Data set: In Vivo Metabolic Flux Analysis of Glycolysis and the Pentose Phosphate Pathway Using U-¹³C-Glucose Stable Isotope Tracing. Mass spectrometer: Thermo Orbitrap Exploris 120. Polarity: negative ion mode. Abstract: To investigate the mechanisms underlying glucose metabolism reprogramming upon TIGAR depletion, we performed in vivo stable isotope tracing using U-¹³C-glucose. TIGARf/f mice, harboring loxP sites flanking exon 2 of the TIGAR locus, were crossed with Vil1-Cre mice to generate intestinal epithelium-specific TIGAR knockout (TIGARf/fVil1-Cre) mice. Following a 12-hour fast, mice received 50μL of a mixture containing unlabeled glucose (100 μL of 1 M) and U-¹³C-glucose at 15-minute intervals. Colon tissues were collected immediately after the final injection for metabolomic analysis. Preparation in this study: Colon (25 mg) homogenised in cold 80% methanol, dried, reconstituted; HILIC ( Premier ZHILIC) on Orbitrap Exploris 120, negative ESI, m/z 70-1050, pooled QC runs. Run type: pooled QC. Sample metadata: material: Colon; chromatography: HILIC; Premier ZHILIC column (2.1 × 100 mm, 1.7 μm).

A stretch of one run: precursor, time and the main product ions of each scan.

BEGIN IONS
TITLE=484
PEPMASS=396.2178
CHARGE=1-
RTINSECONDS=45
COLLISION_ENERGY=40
396.2185 999
202.0788 798
203.0865 685
201.0724 244
380.1859 61
78.9593 49
351.1991 45
63.9739 35
END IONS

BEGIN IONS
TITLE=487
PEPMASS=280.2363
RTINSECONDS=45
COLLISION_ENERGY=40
202.0788 999
203.0869 818
280.2372 446
201.0721 235
END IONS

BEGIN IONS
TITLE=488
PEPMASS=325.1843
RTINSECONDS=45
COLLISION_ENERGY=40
202.0788 999
325.1846 922
203.0869 857
183.0126 363
201.0714 318
271.9294 42
END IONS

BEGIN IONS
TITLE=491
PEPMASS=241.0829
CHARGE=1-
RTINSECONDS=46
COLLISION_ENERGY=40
202.0788 999
203.0871 843
241.0829 514
201.0709 360
59.0138 209
151.0517 90
217.1244 43
END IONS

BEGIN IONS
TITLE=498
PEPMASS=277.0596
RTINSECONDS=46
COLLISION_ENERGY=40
202.0788 999
203.0868 761
201.0719 253
205.1596 110
202.0540 51
202.9780 47
131.0987 44
END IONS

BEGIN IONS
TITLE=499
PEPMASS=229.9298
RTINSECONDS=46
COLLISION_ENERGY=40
202.0788 999
203.0866 789
201.0714 283
122.0609 250
79.9574 71
80.9658 40
END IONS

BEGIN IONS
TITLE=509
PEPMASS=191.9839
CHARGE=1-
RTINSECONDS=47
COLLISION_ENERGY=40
59.0139 999
132.9706 134
176.9605 101
135.0711 72
184.1651 63
127.0109 62
END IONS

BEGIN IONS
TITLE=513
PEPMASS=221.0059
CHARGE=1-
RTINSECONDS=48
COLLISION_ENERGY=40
202.0788 999
203.0872 806
193.9954 730
148.0074 341
79.9573 303
201.0712 294
106.9811 125
221.0061 106
80.9654 70
178.9843 59
END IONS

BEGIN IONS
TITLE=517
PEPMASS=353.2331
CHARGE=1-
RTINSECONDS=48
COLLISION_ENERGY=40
202.0788 999
203.0866 846
201.0716 275
353.2333 264
96.9604 127
309.2076 59
END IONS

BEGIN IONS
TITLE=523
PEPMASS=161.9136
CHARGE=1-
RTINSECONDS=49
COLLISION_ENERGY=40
115.9207 999
117.9284 231
161.9142 197
END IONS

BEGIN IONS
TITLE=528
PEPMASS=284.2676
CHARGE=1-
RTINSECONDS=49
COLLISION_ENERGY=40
202.0788 999
203.0865 827
284.2675 654
201.0717 248
END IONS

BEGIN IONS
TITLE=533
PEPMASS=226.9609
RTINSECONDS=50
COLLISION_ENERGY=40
202.0788 999
203.0866 881
182.9707 507
125.9371 341
201.0712 333
140.9603 82
208.9769 46
138.9446 45
END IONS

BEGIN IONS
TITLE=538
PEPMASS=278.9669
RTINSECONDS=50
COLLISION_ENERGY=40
202.0788 999
203.0867 812
201.0717 301
139.9289 132
164.0720 118
125.9371 118
278.9690 94
111.0201 93
245.0942 74
209.9452 73
233.0914 68
251.9566 64
194.9588 56
96.9602 49
110.0494 42
END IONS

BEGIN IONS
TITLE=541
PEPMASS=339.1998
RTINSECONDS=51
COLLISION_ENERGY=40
339.2000 999
202.0788 818
203.0866 659
111.0200 506
183.0121 397
201.0715 251
278.9673 202
182.9713 116
226.9611 83
125.9369 67
139.9283 43
251.9563 40
57.9757 33
END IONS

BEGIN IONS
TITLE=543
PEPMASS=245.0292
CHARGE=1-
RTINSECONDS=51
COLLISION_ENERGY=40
111.0201 999
202.0788 659
203.0867 618
201.0720 176
END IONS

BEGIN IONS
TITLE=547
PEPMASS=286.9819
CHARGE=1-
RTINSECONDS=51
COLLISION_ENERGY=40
57.9757 999
202.0788 945
111.0201 794
203.0871 771
201.0713 284
182.9712 86
244.9304 52
226.9601 48
226.9236 44
END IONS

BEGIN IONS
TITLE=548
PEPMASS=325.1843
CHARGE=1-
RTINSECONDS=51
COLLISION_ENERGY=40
202.0788 999
203.0870 848
325.1844 796
201.0717 327
183.0125 290
END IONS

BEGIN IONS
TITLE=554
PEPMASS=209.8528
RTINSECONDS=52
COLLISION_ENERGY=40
57.9757 999
203.0869 476
202.0788 429
209.8529 371
201.0716 165
84.9908 59
END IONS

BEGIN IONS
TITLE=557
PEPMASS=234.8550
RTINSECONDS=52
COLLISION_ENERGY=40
59.0139 999
202.0788 134
203.0872 124
57.9758 86
131.9727 69
175.9628 54
201.0718 47
END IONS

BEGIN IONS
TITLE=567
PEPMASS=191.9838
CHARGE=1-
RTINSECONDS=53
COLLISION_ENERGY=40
59.0139 999
132.9706 172
153.3909 72
124.7654 66
71.9250 65
END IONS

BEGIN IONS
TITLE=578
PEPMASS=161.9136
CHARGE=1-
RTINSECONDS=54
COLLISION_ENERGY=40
115.9209 999
161.9141 190
117.9288 153
143.9258 47
END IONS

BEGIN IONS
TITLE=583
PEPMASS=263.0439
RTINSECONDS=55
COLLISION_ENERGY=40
202.0788 999
203.0869 866
201.0714 276
END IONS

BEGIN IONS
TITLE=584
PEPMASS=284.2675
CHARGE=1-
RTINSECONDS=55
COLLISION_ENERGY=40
202.0788 999
203.0866 927
284.2684 513
201.0713 308
END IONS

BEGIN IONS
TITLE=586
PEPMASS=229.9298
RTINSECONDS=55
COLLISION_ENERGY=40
202.0788 999
203.0867 850
201.0716 310
END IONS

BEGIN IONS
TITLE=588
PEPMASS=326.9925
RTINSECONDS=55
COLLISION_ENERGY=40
202.0788 999
203.0868 825
100.9336 524
201.0720 306
111.0201 216
116.9285 60
194.9509 51
END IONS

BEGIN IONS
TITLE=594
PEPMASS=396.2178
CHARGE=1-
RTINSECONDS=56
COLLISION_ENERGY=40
202.0788 999
203.0868 940
396.2180 783
201.0719 270
351.1978 69
380.1878 65
78.9592 61
END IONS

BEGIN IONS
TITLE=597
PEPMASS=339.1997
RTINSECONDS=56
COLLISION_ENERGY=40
339.2000 999
202.0788 954
203.0867 825
183.0121 338
201.0718 283
END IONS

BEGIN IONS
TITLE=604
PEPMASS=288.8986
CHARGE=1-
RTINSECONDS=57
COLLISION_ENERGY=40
202.0788 999
203.0867 939
201.0714 316
229.8859 267
244.9077 157
288.8992 74
END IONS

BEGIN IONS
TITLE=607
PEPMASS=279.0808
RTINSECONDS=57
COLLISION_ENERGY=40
202.0788 999
203.0867 913
201.0716 326
245.0934 87
164.0714 73
233.0942 42
END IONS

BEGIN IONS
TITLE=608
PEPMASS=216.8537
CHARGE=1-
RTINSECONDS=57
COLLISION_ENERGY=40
202.0788 999
203.0866 904
200.8512 400
201.0711 387
116.9287 145
117.9286 141
79.9575 72
59.0141 71
114.9574 57
END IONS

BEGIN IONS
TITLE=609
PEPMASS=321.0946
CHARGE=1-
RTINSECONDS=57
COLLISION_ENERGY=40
202.0788 999
203.0872 834
201.0714 297
321.0956 97
148.0447 61
END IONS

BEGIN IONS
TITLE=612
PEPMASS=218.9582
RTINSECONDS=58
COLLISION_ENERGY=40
202.0788 999
203.0868 962
201.0721 304
159.9455 172
115.9549 154
201.8512 121
59.0141 78
174.9685 58
116.9288 45
END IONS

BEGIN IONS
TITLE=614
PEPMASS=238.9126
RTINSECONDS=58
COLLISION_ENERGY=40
202.0788 999
203.0867 909
59.0138 398
201.0717 347
116.9286 332
194.9059 258
223.0289 210
61.9885 76
207.0408 75
176.8958 72
238.9136 72
196.9785 63
142.9254 62
125.0470 60
115.9209 44
END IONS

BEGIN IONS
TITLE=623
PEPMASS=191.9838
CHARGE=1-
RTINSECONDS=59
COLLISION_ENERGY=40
59.0139 999
132.9707 129
176.9608 72
106.5355 58
107.1576 57
END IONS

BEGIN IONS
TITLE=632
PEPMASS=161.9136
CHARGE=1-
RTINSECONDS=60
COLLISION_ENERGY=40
115.9208 999
161.9137 249
117.9287 171
END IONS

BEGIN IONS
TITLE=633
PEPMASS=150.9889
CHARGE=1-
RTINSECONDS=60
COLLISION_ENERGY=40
150.9890 999
92.0268 553
136.0163 310
107.0505 193
74.9906 57
END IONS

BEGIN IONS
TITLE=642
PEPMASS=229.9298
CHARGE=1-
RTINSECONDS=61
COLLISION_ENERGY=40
202.0788 999
203.0869 816
201.0716 299
END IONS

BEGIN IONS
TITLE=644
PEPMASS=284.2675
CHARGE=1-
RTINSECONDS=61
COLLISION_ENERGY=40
202.0788 999
203.0866 897
284.2675 658
201.0714 315
END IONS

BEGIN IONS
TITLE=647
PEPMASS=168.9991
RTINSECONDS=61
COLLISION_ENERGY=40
150.9889 999
152.9682 288
76.9703 90
END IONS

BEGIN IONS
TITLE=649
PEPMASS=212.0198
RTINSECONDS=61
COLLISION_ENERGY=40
79.9574 999
80.9652 587
132.0456 356
167.9293 104
203.0870 93
202.0788 83
185.9404 49
169.9090 46
92.0506 41
END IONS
